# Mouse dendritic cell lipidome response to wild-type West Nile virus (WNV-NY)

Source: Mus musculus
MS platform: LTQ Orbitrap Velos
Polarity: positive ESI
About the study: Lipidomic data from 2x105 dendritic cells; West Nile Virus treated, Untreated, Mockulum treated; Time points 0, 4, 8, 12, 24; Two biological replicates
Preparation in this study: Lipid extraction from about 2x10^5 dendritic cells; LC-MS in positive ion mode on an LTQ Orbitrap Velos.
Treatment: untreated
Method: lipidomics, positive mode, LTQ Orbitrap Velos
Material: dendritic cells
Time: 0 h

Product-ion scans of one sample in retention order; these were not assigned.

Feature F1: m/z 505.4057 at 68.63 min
[109.1022,999];
[95.0867,890];
[449.0717,616];
[97.1023,539];
[108.0452,453];
[111.1182,433];
[137.1332,397];
[238.0109,361];
[339.0767,296];
[469.1774,295]

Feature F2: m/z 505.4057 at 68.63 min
[488.4500,999];
[433.4452,463];
[486.9263,449];
[449.2290,206];
[450.1851,195];
[283.1994,169];
[399.7379,155];
[451.5514,149];
[387.4439,136];
[421.5049,126]

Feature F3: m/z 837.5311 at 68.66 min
[184.0751,999];
[340.0078,598];
[95.0866,338];
[97.1022,279];
[109.1024,235];
[123.1181,173];
[111.1180,167];
[146.9832,103];
[137.1339,68];
[125.1333,57]

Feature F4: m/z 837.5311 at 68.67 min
[463.4342,999];
[445.4443,642];
[819.8068,203];
[339.9255,194];
[777.7385,143];
[820.7616,119];
[465.3791,77];
[437.5138,70];
[781.6447,61];
[818.7875,61]

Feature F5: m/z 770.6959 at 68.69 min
[753.7125,999];
[752.7732,876];
[629.6179,553];
[607.7725,418];
[184.0845,394];
[497.4456,391];
[451.5525,356];
[423.3979,307];
[437.5340,297];
[693.6683,258]

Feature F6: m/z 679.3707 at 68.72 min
[479.5119,999];
[661.5099,967];
[662.5930,480];
[607.6125,204];
[623.3909,166];
[507.5060,151];
[255.2196,136];
[621.6337,134];
[311.2314,131];
[451.4843,128]

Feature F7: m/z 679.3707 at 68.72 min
[661.7570,999];
[662.5854,402];
[623.5450,255];
[607.7024,234];
[660.8233,230];
[606.7388,200];
[493.5925,200];
[619.5685,189];
[423.4771,184];
[465.5509,153]

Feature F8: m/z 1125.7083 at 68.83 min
[1069.7601,999];
[1068.7854,459];
[1067.6437,163];
[1090.0718,133];
[636.6084,123];
[1090.9647,97];
[1108.0156,79];
[637.5898,63];
[887.6625,59];
[533.5457,58]

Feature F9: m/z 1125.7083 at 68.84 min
[1069.7555,999];
[1068.7983,627];
[636.5685,286];
[635.5247,176];
[1090.9982,103];
[637.5300,72];
[1108.3861,67];
[1107.6200,62];
[1040.8591,62];
[1109.0857,60]

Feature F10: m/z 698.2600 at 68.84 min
[221.0867,999];
[239.0975,927];
[295.1064,868];
[225.0453,762];
[299.0651,590];
[149.0465,530];
[369.1258,522];
[281.0540,214];
[167.0572,212];
[313.1170,161]

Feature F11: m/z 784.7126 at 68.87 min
[184.0753,999];
[395.3563,129];
[423.4244,64];
[309.2815,32];
[115.0766,30];
[143.1073,29];
[146.9833,27];
[409.4055,26];
[123.1183,26]

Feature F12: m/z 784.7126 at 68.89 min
[390.3212,999];
[767.7646,745];
[766.9214,606];
[423.4864,507];
[395.4260,502];
[707.7557,413];
[399.2986,392];
[184.0905,377];
[721.7292,300];
[679.6917,271]
